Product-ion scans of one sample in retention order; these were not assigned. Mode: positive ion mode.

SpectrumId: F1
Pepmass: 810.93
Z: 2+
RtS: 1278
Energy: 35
peak_list:
  736.63: 100
  680.12: 64
  737.57: 23
  666.14: 19
  788.17: 18
  1164.57: 18
  722.69: 17
  1165.57: 12
  681.19: 11
  1221.57: 9
  1065.52: 8
  994.46: 8
  793.66: 7
  1222.52: 6

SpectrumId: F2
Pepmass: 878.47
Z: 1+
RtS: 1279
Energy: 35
peak_list:
  732.46: 100
  716.47: 95
  408.34: 76
  733.46: 37
  717.45: 37
  409.37: 18
  718.57: 9
  734.52: 8
  570.39: 7
  390.33: 5
  392.48: 5
  378.47: 3

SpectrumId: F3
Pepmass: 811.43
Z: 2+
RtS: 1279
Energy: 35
peak_list:
  736.66: 100
  680.62: 38
  679.81: 31
  737.58: 17
  722.64: 15
  1164.57: 14
  788.13: 13
  1165.62: 10
  665.89: 9
  666.65: 8
  1065.48: 8
  793.56: 7
  1221.61: 7
  788.85: 7

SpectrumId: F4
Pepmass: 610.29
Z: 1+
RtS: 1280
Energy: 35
peak_list:
  448.26: 100
  397.25: 91
  398.30: 25
  449.30: 21
  577.30: 21
  195.10: 17
  436.27: 13
  365.28: 12
  236.16: 10
  368.32: 10
  578.31: 8
  366.33: 4
  450.36: 4
  399.33: 4

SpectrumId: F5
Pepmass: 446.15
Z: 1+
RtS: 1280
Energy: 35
peak_list:
  254.12: 100
  400.23: 18
  428.25: 15
  255.20: 13
  226.15: 8
  418.26: 6
  401.20: 5
  429.20: 4

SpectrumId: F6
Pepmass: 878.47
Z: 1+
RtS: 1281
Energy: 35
peak_list:
  732.48: 100
  716.47: 91
  408.36: 65
  733.52: 37
  717.48: 35
  409.38: 20
  734.60: 9
  570.42: 8
  718.60: 8
  390.35: 7
  392.43: 5
  378.36: 3

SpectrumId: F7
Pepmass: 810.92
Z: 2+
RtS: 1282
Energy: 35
peak_list:
  736.61: 100
  680.07: 64
  666.16: 26
  1164.67: 26
  737.46: 22
  722.66: 20
  788.18: 18
  1165.58: 12
  793.49: 12
  681.16: 10
  1065.46: 9
  1221.68: 9
  727.78: 7
  1066.50: 5

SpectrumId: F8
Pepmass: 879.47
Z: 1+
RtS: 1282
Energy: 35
peak_list:
  732.43: 100
  716.46: 99
  408.34: 75
  717.51: 46
  733.48: 39
  409.38: 19
  734.49: 11
  718.57: 10
  570.54: 8
  390.42: 8
  392.38: 4
  378.33: 4
  410.48: 3

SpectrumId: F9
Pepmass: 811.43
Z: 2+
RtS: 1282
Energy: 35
peak_list:
  680.12: 100
  736.37: 99
  737.13: 98
  1164.62: 33
  666.20: 27
  722.71: 27
  681.04: 25
  1165.64: 22
  787.98: 16
  788.73: 16
  1065.54: 16
  1221.62: 14
  793.26: 13
  994.48: 11

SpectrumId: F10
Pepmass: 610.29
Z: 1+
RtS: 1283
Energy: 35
peak_list:
  448.28: 100
  397.25: 98
  398.31: 26
  577.38: 25
  449.32: 19
  436.16: 16
  195.12: 15
  365.22: 13
  368.28: 9
  578.34: 7
  236.27: 7
  450.20: 4
  366.27: 4
  592.33: 4

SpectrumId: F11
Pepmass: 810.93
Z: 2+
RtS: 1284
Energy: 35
peak_list:
  736.64: 100
  680.06: 60
  1164.55: 22
  722.68: 20
  737.60: 19
  788.20: 16
  666.68: 16
  681.07: 13
  665.87: 11
  1165.54: 11
  1221.60: 9
  1065.50: 8
  793.73: 8
  1222.58: 7

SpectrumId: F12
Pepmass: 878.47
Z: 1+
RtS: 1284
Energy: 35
peak_list:
  732.50: 100
  716.51: 95
  408.40: 66
  733.46: 43
  717.54: 31
  409.42: 22
  570.49: 8
  378.25: 7
  718.51: 6
  734.54: 6
  390.28: 5
  392.45: 5
  376.41: 3
  571.64: 3

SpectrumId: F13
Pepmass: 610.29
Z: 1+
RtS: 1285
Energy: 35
peak_list:
  397.20: 100
  448.24: 95
  398.35: 24
  449.29: 21
  577.28: 21
  195.10: 19
  436.23: 13
  365.33: 12
  236.18: 10
  578.43: 10
  368.34: 9
  366.32: 5
  592.34: 3
  399.41: 3

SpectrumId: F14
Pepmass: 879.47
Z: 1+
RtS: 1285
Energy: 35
peak_list:
  716.50: 100
  732.46: 93
  408.35: 57
  717.49: 37
  733.52: 32
  409.51: 21
  734.55: 9
  390.39: 8
  718.58: 8
  796.87: 7
  570.62: 6
  392.42: 5
  571.73: 4
  410.54: 4

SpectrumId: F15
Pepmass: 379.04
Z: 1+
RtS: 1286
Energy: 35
peak_list:
  309.99: 100
  312.01: 25
  311.05: 13

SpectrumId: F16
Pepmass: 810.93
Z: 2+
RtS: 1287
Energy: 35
peak_list:
  736.58: 100
  680.09: 63
  788.19: 22
  1164.59: 19
  681.07: 19
  737.60: 17
  666.14: 16
  1221.57: 10
  1165.60: 10
  722.47: 10
  1065.55: 8
  723.15: 7
  727.83: 7
  793.37: 7

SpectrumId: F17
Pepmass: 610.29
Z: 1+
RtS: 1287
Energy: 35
peak_list:
  397.22: 100
  448.26: 87
  398.22: 26
  577.31: 19
  449.30: 19
  436.14: 17
  195.11: 15
  368.21: 13
  365.37: 10
  236.27: 8
  578.38: 6
  591.33: 4
  399.38: 4
  366.39: 4

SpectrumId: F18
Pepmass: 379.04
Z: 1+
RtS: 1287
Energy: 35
peak_list:
  310.04: 100
  312.01: 27
  311.05: 13

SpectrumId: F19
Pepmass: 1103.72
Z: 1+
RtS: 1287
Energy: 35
peak_list:
  665.29: 100
  1043.40: 42
  666.33: 39
  1044.45: 23
  1083.62: 23
  647.39: 21
  607.29: 14
  486.40: 11
  485.38: 10
  892.41: 9
  1084.72: 9
  667.41: 8
  834.57: 7
  648.44: 6

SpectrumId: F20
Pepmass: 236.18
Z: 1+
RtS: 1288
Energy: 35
peak_list:
  86.08: 100
  87.15: 5

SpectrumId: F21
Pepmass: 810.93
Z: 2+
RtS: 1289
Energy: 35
peak_list:
  736.64: 100
  680.53: 38
  679.81: 27
  1164.65: 18
  737.55: 17
  788.07: 17
  722.65: 15
  1165.63: 11
  1065.52: 9
  665.90: 9
  1221.72: 8
  666.54: 7
  793.38: 7
  1166.65: 5

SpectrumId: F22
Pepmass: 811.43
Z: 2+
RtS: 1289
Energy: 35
peak_list:
  736.70: 100
  680.17: 58
  1164.65: 17
  722.62: 14
  737.63: 13
  681.19: 11
  788.75: 11
  787.88: 11
  1165.66: 10
  1065.56: 9
  666.62: 9
  1221.64: 8
  665.86: 7
  793.22: 6

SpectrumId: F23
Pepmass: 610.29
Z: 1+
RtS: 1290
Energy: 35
peak_list:
  397.26: 100
  448.26: 93
  577.30: 24
  449.34: 21
  398.34: 20
  195.18: 13
  365.19: 12
  236.21: 11
  436.23: 10
  368.15: 9
  578.39: 5
  366.28: 4
  592.55: 4
  434.23: 4

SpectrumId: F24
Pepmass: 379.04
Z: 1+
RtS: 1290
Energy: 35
peak_list:
  310.02: 100
  312.10: 32
  311.04: 15

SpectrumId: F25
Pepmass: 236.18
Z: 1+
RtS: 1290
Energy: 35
peak_list:
  86.09: 100
  87.10: 6

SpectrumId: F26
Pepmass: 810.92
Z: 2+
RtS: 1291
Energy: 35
peak_list:
  736.67: 100
  680.10: 61
  1164.62: 20
  737.62: 18
  666.13: 16
  722.72: 16
  681.04: 12
  1065.54: 11
  1221.66: 11
  1165.56: 10
  787.89: 9
  788.56: 9
  1222.57: 6
  667.11: 6

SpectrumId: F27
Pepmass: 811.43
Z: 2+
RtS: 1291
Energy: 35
peak_list:
  736.65: 100
  680.10: 53
  737.62: 21
  1164.54: 17
  788.18: 16
  722.60: 14
  681.04: 13
  1165.61: 11
  666.57: 11
  793.57: 9
  665.86: 9
  1221.62: 8
  1065.59: 7
  727.85: 7

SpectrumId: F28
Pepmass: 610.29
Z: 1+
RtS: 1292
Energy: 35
peak_list:
  397.22: 100
  448.24: 99
  398.27: 26
  449.23: 24
  577.33: 24
  195.10: 17
  436.22: 17
  368.19: 16
  365.25: 13
  578.43: 8
  236.19: 8
  366.27: 5
  592.31: 5
  450.30: 4

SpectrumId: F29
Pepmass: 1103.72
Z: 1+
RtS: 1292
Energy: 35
peak_list:
  665.31: 100
  666.32: 42
  1043.48: 35
  1083.70: 19
  1044.46: 19
  647.38: 18
  892.42: 14
  1084.61: 13
  486.24: 12
  485.35: 11
  667.29: 9
  607.37: 8
  339.35: 7
  1085.65: 6

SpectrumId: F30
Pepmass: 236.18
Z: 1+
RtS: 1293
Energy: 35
peak_list:
  86.04: 100
  87.13: 6

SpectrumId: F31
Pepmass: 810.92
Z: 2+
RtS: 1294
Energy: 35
peak_list:
  736.64: 100
  680.15: 56
  1164.59: 21
  737.60: 19
  666.16: 18
  722.66: 16
  788.16: 16
  681.05: 14
  1165.61: 12
  793.45: 11
  727.79: 8
  1222.65: 8
  1221.64: 7
  1065.57: 7

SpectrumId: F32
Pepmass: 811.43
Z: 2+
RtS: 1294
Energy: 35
peak_list:
  736.62: 100
  680.56: 37
  679.83: 35
  737.51: 23
  1164.59: 20
  722.58: 15
  1165.65: 13
  787.88: 12
  788.70: 12
  666.56: 11
  665.85: 9
  793.29: 7
  1065.48: 7
  1221.59: 7

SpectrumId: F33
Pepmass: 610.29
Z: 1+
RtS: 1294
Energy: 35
peak_list:
  397.25: 100
  448.27: 93
  398.32: 23
  577.35: 23
  449.28: 19
  365.25: 16
  195.11: 16
  436.26: 13
  368.12: 10
  578.35: 9
  236.24: 7
  366.24: 6
  592.28: 5
  399.33: 5

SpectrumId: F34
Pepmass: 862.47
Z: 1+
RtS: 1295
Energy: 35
peak_list:
  716.50: 100
  717.48: 46
  408.34: 20
  718.58: 10
  715.82: 9
  714.51: 8
  570.49: 7
  409.42: 5
  390.50: 4

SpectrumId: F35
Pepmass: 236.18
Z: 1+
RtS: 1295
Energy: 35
peak_list:
  86.06: 100
  87.15: 6

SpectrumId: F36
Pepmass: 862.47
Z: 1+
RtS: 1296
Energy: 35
peak_list:
  716.46: 100
  717.54: 39
  408.32: 22
  718.63: 9
  570.49: 6
  409.38: 5
  714.46: 4

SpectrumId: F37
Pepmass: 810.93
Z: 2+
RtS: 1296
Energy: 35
peak_list:
  736.64: 100
  680.14: 65
  737.60: 20
  788.24: 20
  666.12: 19
  1164.59: 16
  681.06: 13
  1165.61: 13
  1221.66: 10
  723.07: 10
  1065.54: 9
  727.76: 8
  793.19: 7
  722.34: 6

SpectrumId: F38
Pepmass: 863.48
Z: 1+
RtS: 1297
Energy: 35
peak_list:
  716.55: 100
  717.49: 38
  408.40: 21
  718.50: 10
  409.45: 6
  570.46: 5

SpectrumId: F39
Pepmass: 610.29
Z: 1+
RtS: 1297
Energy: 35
peak_list:
  397.21: 100
  448.26: 85
  398.35: 24
  577.33: 24
  449.30: 23
  195.09: 20
  365.25: 13
  436.36: 12
  368.16: 10
  236.22: 8
  578.35: 7
  450.38: 4
  413.35: 4
  366.23: 4

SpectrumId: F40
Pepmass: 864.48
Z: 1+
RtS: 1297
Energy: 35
peak_list:
  716.49: 100
  717.49: 38
  408.41: 18
  718.51: 11
  409.38: 5
  570.47: 5

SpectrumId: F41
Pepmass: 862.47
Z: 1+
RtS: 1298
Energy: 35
peak_list:
  716.47: 100
  717.50: 40
  408.35: 21
  718.51: 8
  409.33: 6
  570.48: 5
  390.50: 4

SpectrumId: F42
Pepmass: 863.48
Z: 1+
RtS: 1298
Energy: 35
peak_list:
  716.51: 100
  717.52: 38
  408.39: 20
  718.54: 8
  409.37: 5
  570.49: 4

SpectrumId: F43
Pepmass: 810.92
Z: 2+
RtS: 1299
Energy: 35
peak_list:
  736.47: 100
  737.14: 87
  679.83: 67
  680.56: 54
  1164.57: 33
  788.13: 30
  722.67: 24
  665.87: 22
  666.57: 21
  1221.63: 18
  1165.57: 18
  1065.54: 14
  793.68: 14
  727.68: 12

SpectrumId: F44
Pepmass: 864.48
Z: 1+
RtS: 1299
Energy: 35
peak_list:
  716.53: 100
  717.54: 39
  408.40: 20
  718.51: 10
  409.44: 6
  570.40: 4
  390.38: 4

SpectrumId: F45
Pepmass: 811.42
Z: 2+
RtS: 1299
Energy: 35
peak_list:
  737.08: 100
  736.38: 97
  680.16: 96
  1164.56: 32
  666.12: 28
  788.13: 28
  722.67: 22
  681.16: 20
  1165.61: 16
  1221.63: 14
  1065.54: 12
  1222.70: 10
  738.08: 9
  793.45: 9

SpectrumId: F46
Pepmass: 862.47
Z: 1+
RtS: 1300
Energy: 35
peak_list:
  716.49: 100
  717.49: 36
  408.36: 19
  718.56: 8
  570.49: 5
  409.42: 5

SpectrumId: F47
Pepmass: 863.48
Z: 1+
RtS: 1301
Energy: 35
peak_list:
  716.48: 100
  717.48: 46
  408.36: 22
  718.53: 11
  409.38: 5
  570.48: 5
  390.42: 3

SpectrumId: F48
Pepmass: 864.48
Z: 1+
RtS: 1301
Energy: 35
peak_list:
  716.48: 100
  717.53: 37
  408.32: 19
  718.51: 10
  409.44: 6
  570.43: 5

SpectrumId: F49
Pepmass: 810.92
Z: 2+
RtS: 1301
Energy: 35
peak_list:
  737.09: 100
  680.05: 96
  736.33: 92
  666.10: 31
  1164.59: 31
  788.12: 23
  681.06: 22
  1165.48: 21
  723.10: 16
  1065.49: 16
  722.33: 16
  1221.64: 12
  1222.67: 11
  788.86: 11

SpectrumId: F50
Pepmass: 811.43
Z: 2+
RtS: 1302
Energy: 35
peak_list:
  736.47: 100
  680.12: 88
  737.11: 79
  1164.53: 30
  722.63: 25
  788.16: 22
  793.39: 18
  681.17: 18
  666.62: 18
  1165.58: 18
  665.88: 15
  1065.59: 12
  1221.63: 12
  1222.60: 9

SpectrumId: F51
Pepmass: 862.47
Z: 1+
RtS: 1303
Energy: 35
peak_list:
  716.53: 100
  717.48: 42
  408.41: 18
  718.57: 9
  409.40: 6
  570.50: 5

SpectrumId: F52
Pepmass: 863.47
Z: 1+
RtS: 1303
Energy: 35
peak_list:
  716.49: 100
  717.50: 46
  408.39: 21
  718.49: 9
  409.40: 7
  570.42: 4
  390.34: 3

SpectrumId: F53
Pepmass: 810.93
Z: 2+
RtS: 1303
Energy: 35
peak_list:
  736.64: 100
  680.11: 51
  1164.59: 18
  722.64: 16
  788.19: 16
  737.55: 15
  666.67: 11
  681.06: 10
  1165.58: 10
  1065.56: 9
  665.94: 9
  1221.60: 9
  793.31: 7
  1222.70: 5

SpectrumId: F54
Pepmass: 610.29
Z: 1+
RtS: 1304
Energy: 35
peak_list:
  397.27: 100
  448.29: 99
  398.32: 29
  577.32: 25
  449.32: 24
  195.09: 15
  365.27: 12
  436.24: 11
  368.24: 10
  578.37: 8
  236.15: 7
  396.52: 6
  366.37: 5
  174.16: 5

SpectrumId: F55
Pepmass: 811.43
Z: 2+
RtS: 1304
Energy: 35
peak_list:
  736.66: 100
  680.06: 62
  737.66: 21
  788.15: 16
  1164.59: 16
  1165.58: 13
  722.67: 13
  681.05: 12
  666.56: 9
  665.84: 9
  1065.59: 8
  793.30: 6
  728.07: 6
  1221.59: 5

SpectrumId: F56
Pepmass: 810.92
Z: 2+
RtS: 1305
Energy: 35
peak_list:
  737.09: 100
  680.09: 100
  736.36: 87
  1164.63: 31
  788.21: 27
  722.45: 20
  1165.60: 19
  665.85: 18
  681.06: 14
  1065.52: 14
  723.23: 13
  793.43: 12
  1221.56: 12
  666.64: 11

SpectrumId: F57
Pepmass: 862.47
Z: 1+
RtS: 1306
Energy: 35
peak_list:
  716.53: 100
  717.51: 38
  408.40: 16
  718.46: 10
  409.43: 4
  390.43: 4
  570.40: 4

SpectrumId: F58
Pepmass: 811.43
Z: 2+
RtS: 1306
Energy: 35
peak_list:
  736.64: 100
  680.05: 55
  737.67: 20
  681.05: 17
  1164.61: 17
  722.67: 16
  788.12: 15
  1165.59: 11
  1065.54: 9
  1221.65: 9
  665.90: 9
  666.51: 9
  793.23: 8
  1222.60: 6

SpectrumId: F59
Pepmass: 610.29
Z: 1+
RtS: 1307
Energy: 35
peak_list:
  448.31: 100
  397.37: 97
  398.34: 27
  449.30: 26
  577.38: 22
  195.11: 18
  436.27: 14
  368.15: 14
  396.68: 13
  365.28: 11
  578.40: 8
  236.32: 6
  366.28: 6
  399.44: 5

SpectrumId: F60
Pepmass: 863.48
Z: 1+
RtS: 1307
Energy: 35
peak_list:
  716.44: 100
  717.49: 39
  408.38: 16
  718.64: 13
  409.42: 5
  570.60: 4
  392.57: 4

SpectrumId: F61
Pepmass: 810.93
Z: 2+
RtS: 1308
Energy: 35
peak_list:
  737.12: 100
  680.11: 89
  736.39: 82
  1164.64: 29
  666.13: 25
  681.08: 19
  1165.61: 19
  788.60: 17
  1065.51: 16
  722.38: 13
  1221.62: 13
  787.95: 12
  793.32: 12
  738.14: 11

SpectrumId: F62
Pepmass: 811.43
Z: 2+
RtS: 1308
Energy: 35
peak_list:
  736.64: 100
  680.50: 38
  679.89: 26
  666.09: 20
  788.15: 19
  1164.53: 19
  737.55: 15
  1165.62: 12
  722.35: 9
  1221.60: 8
  1065.43: 7
  1222.59: 7
  793.15: 7
  723.18: 7

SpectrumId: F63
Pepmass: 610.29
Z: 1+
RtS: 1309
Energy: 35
peak_list:
  397.21: 100
  448.27: 98
  398.32: 26
  577.35: 24
  449.30: 22
  195.07: 17
  365.27: 14
  436.14: 13
  368.13: 10
  578.38: 9
  236.26: 7
  366.41: 6
  450.33: 4
  592.32: 4

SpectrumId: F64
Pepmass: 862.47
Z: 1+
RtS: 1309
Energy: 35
peak_list:
  716.43: 100
  717.48: 34
  408.42: 17
  718.52: 8
  409.53: 6
  846.36: 4
  390.35: 4
  570.66: 3

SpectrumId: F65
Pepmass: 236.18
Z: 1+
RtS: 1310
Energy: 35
peak_list:
  86.07: 100
  87.12: 7

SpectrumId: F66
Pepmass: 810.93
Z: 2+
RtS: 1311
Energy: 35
peak_list:
  736.60: 100
  680.10: 58
  1164.55: 19
  737.61: 18
  722.63: 17
  788.15: 14
  681.08: 13
  1221.63: 12
  666.61: 11
  1165.61: 11
  665.88: 10
  793.14: 9
  1065.55: 9
  1222.66: 5

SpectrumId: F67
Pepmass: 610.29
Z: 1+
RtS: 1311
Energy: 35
peak_list:
  397.22: 100
  448.22: 91
  398.29: 23
  449.28: 22
  577.34: 21
  195.19: 17
  436.20: 14
  365.21: 14
  368.25: 9
  578.35: 8
  236.30: 8
  366.33: 4
  592.35: 4
  437.23: 3

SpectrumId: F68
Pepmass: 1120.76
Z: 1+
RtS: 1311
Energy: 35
peak_list:
  1102.59: 100
  666.37: 44
  665.36: 35
  1101.60: 27
  1044.60: 24
  1084.69: 16
  1043.95: 15
  647.26: 15
  1085.46: 14
  893.36: 9
  670.33: 8
  1083.90: 8
  1081.84: 8
  894.26: 7

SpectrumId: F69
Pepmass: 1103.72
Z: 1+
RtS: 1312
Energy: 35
peak_list:
  665.29: 100
  1043.50: 36
  666.32: 29
  1044.58: 24
  1083.52: 19
  1084.59: 15
  647.37: 15
  485.50: 13
  607.43: 13
  892.52: 11
  667.30: 10
  648.33: 10
  893.45: 9
  1045.58: 8

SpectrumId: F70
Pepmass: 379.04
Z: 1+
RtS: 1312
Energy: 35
peak_list:
  309.99: 100
  311.98: 28
  311.00: 15

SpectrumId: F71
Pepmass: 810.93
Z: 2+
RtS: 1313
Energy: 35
peak_list:
  736.65: 100
  679.89: 32
  680.57: 31
  1164.61: 22
  788.12: 20
  737.60: 19
  722.58: 18
  1165.70: 14
  666.59: 12
  1221.66: 9
  793.25: 8
  665.87: 7
  1065.51: 7
  1066.48: 6

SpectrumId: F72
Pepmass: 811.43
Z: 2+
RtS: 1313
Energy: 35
peak_list:
  736.62: 100
  680.15: 65
  737.60: 27
  1164.58: 19
  788.15: 18
  666.13: 16
  722.75: 13
  1165.60: 12
  1065.47: 10
  793.70: 9
  1221.56: 9
  681.24: 7
  723.53: 6
  728.17: 5

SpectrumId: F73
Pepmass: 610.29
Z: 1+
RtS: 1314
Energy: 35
peak_list:
  397.23: 100
  448.29: 94
  398.32: 26
  577.33: 25
  449.29: 25
  195.08: 14
  365.22: 14
  436.23: 11
  578.35: 10
  368.29: 9
  236.27: 9
  399.44: 5
  434.21: 5
  450.32: 4

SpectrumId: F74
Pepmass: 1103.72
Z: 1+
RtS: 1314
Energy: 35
peak_list:
  665.41: 100
  666.34: 45
  1043.54: 30
  647.36: 23
  1044.52: 21
  1083.70: 21
  485.47: 17
  1084.75: 17
  892.47: 14
  486.37: 12
  648.40: 10
  1045.53: 9
  607.38: 9
  893.48: 9

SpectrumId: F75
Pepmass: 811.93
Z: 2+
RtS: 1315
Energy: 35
peak_list:
  680.12: 100
  737.10: 95
  736.37: 85
  1164.57: 32
  788.21: 30
  722.69: 24
  1165.58: 22
  666.13: 17
  681.11: 14
  1065.47: 11
  1221.69: 11
  738.05: 10
  793.26: 9
  1222.63: 9

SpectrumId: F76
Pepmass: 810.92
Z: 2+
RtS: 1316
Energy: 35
peak_list:
  736.60: 100
  680.57: 38
  679.75: 33
  737.65: 20
  1164.58: 17
  666.10: 12
  1165.69: 11
  722.59: 11
  788.62: 11
  1221.61: 9
  1065.59: 8
  787.83: 6
  994.56: 5
  1166.58: 5

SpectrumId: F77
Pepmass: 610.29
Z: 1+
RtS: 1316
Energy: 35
peak_list:
  397.21: 100
  448.27: 94
  398.27: 25
  449.26: 24
  577.34: 22
  195.07: 14
  365.27: 12
  368.23: 12
  436.26: 11
  236.22: 9
  578.35: 8
  366.29: 5
  450.32: 5
  434.31: 4

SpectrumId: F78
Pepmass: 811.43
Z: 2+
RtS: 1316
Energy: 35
peak_list:
  736.66: 100
  679.84: 35
  680.58: 29
  737.55: 18
  722.63: 18
  788.16: 18
  1164.59: 16
  1165.56: 11
  665.86: 9
  1221.66: 8
  793.58: 8
  666.54: 8
  1065.58: 7
  1066.54: 5

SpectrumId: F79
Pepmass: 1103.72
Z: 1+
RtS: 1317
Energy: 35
peak_list:
  665.32: 100
  666.35: 42
  1043.43: 30
  1083.49: 21
  1044.51: 20
  647.39: 15
  1084.74: 14
  485.36: 12
  892.43: 11
  486.24: 11
  648.38: 8
  893.35: 8
  339.27: 7
  667.41: 7

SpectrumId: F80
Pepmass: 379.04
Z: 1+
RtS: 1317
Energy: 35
peak_list:
  310.02: 100
  312.01: 28
  311.07: 12

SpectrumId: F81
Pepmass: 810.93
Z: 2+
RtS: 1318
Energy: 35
peak_list:
  736.63: 100
  680.10: 67
  737.58: 19
  1164.58: 18
  722.65: 16
  665.90: 10
  1165.59: 10
  727.68: 10
  788.66: 10
  1065.66: 9
  681.20: 9
  1221.57: 9
  787.87: 8
  1222.60: 7

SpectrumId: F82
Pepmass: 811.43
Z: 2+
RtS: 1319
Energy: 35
peak_list:
  736.65: 100
  679.87: 33
  680.54: 32
  1164.63: 19
  737.56: 18
  722.61: 15
  787.96: 11
  666.56: 10
  788.72: 9
  793.18: 9
  1165.55: 9
  665.95: 9
  1065.58: 8
  1221.58: 6

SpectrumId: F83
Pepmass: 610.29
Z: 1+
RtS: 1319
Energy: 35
peak_list:
  397.32: 100
  448.31: 98
  449.29: 32
  398.43: 28
  577.34: 26
  195.08: 16
  436.17: 14
  365.21: 14
  368.23: 12
  236.16: 8
  396.60: 8
  578.43: 7
  592.29: 5
  450.26: 5

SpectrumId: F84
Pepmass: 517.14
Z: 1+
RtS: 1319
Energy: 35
peak_list:
  499.10: 100

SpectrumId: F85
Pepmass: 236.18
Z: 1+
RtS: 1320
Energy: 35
peak_list:
  86.06: 100
  87.07: 6

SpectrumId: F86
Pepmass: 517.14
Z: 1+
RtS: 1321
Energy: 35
peak_list:
  499.15: 100

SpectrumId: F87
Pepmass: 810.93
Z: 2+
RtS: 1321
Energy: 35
peak_list:
  736.42: 100
  680.07: 86
  737.13: 80
  1164.59: 36
  666.21: 29
  722.70: 27
  788.27: 24
  681.09: 20
  1165.58: 16
  1221.57: 15
  1065.53: 13
  793.46: 13
  727.76: 11
  1066.64: 9

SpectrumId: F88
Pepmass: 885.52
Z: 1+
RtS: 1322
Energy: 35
peak_list:
  866.52: 100
  867.54: 49
  868.60: 14
  396.38: 5
  414.52: 5

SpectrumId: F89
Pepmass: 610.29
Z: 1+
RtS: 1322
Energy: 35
peak_list:
  397.25: 100
  448.24: 91
  449.21: 26
  398.29: 24
  577.32: 21
  195.10: 16
  436.28: 15
  365.25: 14
  368.37: 10
  578.33: 6
  236.24: 6
  450.28: 5
  592.39: 4
  366.35: 4

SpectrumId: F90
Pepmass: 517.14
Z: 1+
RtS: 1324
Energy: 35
peak_list:
  499.12: 100

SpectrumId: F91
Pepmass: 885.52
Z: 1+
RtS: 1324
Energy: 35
peak_list:
  866.53: 100
  867.52: 50
  868.59: 14
  414.49: 5
  396.43: 5

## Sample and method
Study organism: Solanum melongena
Acquired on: LTQ-FT (Thermo Fisher Scientific)
Sample: cultivar: Senryounigou; organism: Solanum melongena; tissue: fruit
Study: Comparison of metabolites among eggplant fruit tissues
